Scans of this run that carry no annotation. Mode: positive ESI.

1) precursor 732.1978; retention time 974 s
67.0601 = 1; 79.1020 = 1; 81.0080 = 2; 86.0010 = 1; 93.0660 = 2; 95.1020 = 4; 97.0990 = 2; 107.0470 = 2; 109.1210 = 4; 112.0820 = 1; 114.0811 = 1; 119.0930 = 3; 126.1681 = 1; 133.1040 = 3; 137.1680 = 1; 147.0230 = 2; 175.1481 = 7; 183.9780 = 14; 192.1671 = 6; 193.1800 = 3; 201.1771 = 2; 208.2230 = 4; 209.7780 = 2; 210.1660 = 100; 218.1171 = 8; 219.1450 = 2; 236.1591 = 47; 254.1360 = 18

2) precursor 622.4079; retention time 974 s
86.0800 = 3; 104.0790 = 2; 184.0291 = 100; 185.0251 = 20

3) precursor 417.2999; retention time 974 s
55.0280 = 6; 57.0200 = 28; 67.0940 = 8; 69.0641 = 54; 71.0150 = 40; 80.9741 = 6; 83.0691 = 24; 85.0680 = 18; 91.0691 = 5; 95.0830 = 14; 97.1021 = 9; 109.0571 = 7; 110.9961 = 6; 117.0831 = 4; 119.0751 = 53; 120.0831 = 42; 121.0350 = 21; 123.0720 = 5; 125.0230 = 13; 135.1761 = 7; 149.0150 = 100; 150.9981 = 4; 166.9860 = 9; 247.1321 = 8; 265.1860 = 11; 339.2780 = 26; 361.1600 = 6; 399.3631 = 10

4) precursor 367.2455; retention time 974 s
54.9870 = 2; 57.0240 = 5; 58.8950 = 3; 69.0011 = 4; 71.1021 = 2; 80.9730 = 5; 85.0080 = 3; 95.0940 = 4; 97.0490 = 4; 109.1330 = 4; 121.1570 = 3; 128.0400 = 2; 135.0450 = 2; 149.0610 = 2; 161.1250 = 1; 165.0080 = 5; 197.0300 = 100; 201.1300 = 5; 223.1120 = 2; 226.1750 = 3; 244.0211 = 4; 255.1670 = 5; 283.1841 = 2; 284.2361 = 4; 311.0911 = 17; 325.2291 = 2; 339.2471 = 3; 349.2791 = 6

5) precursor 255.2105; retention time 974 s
55.0080 = 18; 56.9630 = 48; 66.9500 = 9; 69.0391 = 44; 71.0000 = 19; 81.0330 = 25; 82.9601 = 35; 93.1081 = 10; 95.1281 = 25; 99.0310 = 9; 107.1310 = 14; 111.0331 = 14; 123.0841 = 10; 131.0150 = 11; 135.1400 = 12; 139.0871 = 12; 143.0570 = 27; 144.9950 = 9; 149.0300 = 13; 157.0681 = 27; 159.0641 = 16; 171.0440 = 48; 173.0860 = 26; 185.0440 = 25; 195.0231 = 16; 199.1461 = 100; 213.1490 = 27; 237.2390 = 19

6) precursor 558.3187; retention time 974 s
71.0161 = 10; 81.0580 = 5; 83.0641 = 11; 84.9970 = 7; 89.0351 = 10; 94.9870 = 5; 97.0150 = 7; 99.0770 = 4; 102.0940 = 8; 104.0870 = 15; 117.0891 = 7; 119.0890 = 5; 122.9970 = 6; 142.9730 = 5; 149.0540 = 22; 161.1831 = 5; 173.1270 = 4; 184.0370 = 15; 311.3641 = 7; 397.2491 = 6; 411.2961 = 8; 417.3120 = 100; 485.3140 = 5; 498.1451 = 6; 499.0970 = 8; 502.2480 = 5; 516.0601 = 5; 540.3350 = 7

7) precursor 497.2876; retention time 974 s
125.1080 = 1; 184.0960 = 100; 185.0360 = 32; 258.1451 = 2; 259.0771 = 1; 313.3360 = 1; 314.3191 = 4; 420.3380 = 2; 479.4060 = 21

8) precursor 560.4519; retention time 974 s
62.0060 = 6; 74.0770 = 15; 82.9680 = 7; 85.0660 = 43; 88.9790 = 9; 101.0690 = 7; 111.0260 = 6; 121.0361 = 9; 133.1400 = 18; 146.9691 = 8; 162.9680 = 7; 184.1110 = 14; 185.0390 = 26; 202.1730 = 9; 285.1920 = 14; 305.2220 = 9; 346.2770 = 37; 367.2500 = 7; 378.8560 = 6; 397.2850 = 41; 397.7880 = 10; 413.2420 = 18; 424.1640 = 6; 427.3390 = 6; 469.3221 = 8; 501.2690 = 100; 501.7561 = 11; 525.3740 = 10

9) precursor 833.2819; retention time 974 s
83.0920 = 8; 101.0261 = 11; 102.0620 = 26; 104.0361 = 9; 111.0180 = 25; 129.0630 = 11; 183.1231 = 13; 201.1240 = 100; 201.9941 = 17; 228.0980 = 22; 255.2431 = 10; 273.0051 = 11; 273.3110 = 14; 294.1150 = 8; 299.0990 = 18; 299.9790 = 9; 313.0790 = 11; 320.2430 = 13; 328.2950 = 43; 355.0270 = 28; 356.0140 = 22; 358.9730 = 10; 383.2150 = 13; 401.2140 = 33; 428.2420 = 21; 428.7640 = 13; 601.4650 = 11; 659.2961 = 17

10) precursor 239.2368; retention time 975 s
44.9321 = 34; 54.9890 = 18; 57.0080 = 55; 58.9870 = 12; 67.0161 = 16; 69.0730 = 20; 70.9771 = 32; 73.0441 = 50; 81.0620 = 35; 83.0380 = 22; 85.0330 = 9; 89.0871 = 30; 91.0910 = 48; 95.0360 = 39; 105.0211 = 19; 109.0620 = 28; 112.9650 = 7; 119.1240 = 13; 121.0640 = 7; 123.0051 = 23; 133.0820 = 14; 137.0840 = 10; 162.9421 = 7; 169.1760 = 7; 183.0960 = 19; 193.1421 = 8; 197.0301 = 17; 221.1140 = 100

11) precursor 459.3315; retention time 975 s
56.9440 = 4; 69.0650 = 4; 80.9690 = 5; 83.0490 = 3; 95.0480 = 5; 109.1090 = 3; 117.1151 = 18; 118.0530 = 4; 119.0680 = 6; 123.1560 = 5; 135.1300 = 5; 146.9850 = 16; 148.9910 = 7; 150.0870 = 4; 159.0220 = 10; 167.0940 = 6; 221.0421 = 4; 222.0620 = 5; 225.0500 = 6; 239.0520 = 7; 239.9831 = 6; 266.2230 = 11; 299.0350 = 5; 300.1841 = 5; 314.2900 = 14; 340.3100 = 16; 381.3051 = 9; 382.3351 = 100

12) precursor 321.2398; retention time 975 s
57.0080 = 36; 66.9910 = 22; 69.0561 = 33; 70.9751 = 23; 81.0321 = 41; 83.0200 = 33; 85.0910 = 26; 89.0010 = 24; 95.1040 = 55; 97.0000 = 34; 98.9420 = 67; 107.0870 = 28; 111.0051 = 30; 119.0131 = 21; 121.0920 = 31; 133.1240 = 16; 135.0350 = 22; 137.0930 = 31; 149.0121 = 100; 163.1931 = 22; 164.9751 = 21; 207.1211 = 21; 261.2401 = 20; 265.0620 = 28; 279.1810 = 24; 286.3061 = 29; 303.2330 = 64; 304.3720 = 20

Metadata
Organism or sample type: Homo sapiens
Instrument: Orbitrap Eclipse
Preparation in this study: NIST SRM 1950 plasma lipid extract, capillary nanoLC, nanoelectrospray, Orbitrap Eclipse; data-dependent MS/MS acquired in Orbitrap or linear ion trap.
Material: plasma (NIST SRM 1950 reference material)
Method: MS/MS in quadrupole linear ion trap
Title: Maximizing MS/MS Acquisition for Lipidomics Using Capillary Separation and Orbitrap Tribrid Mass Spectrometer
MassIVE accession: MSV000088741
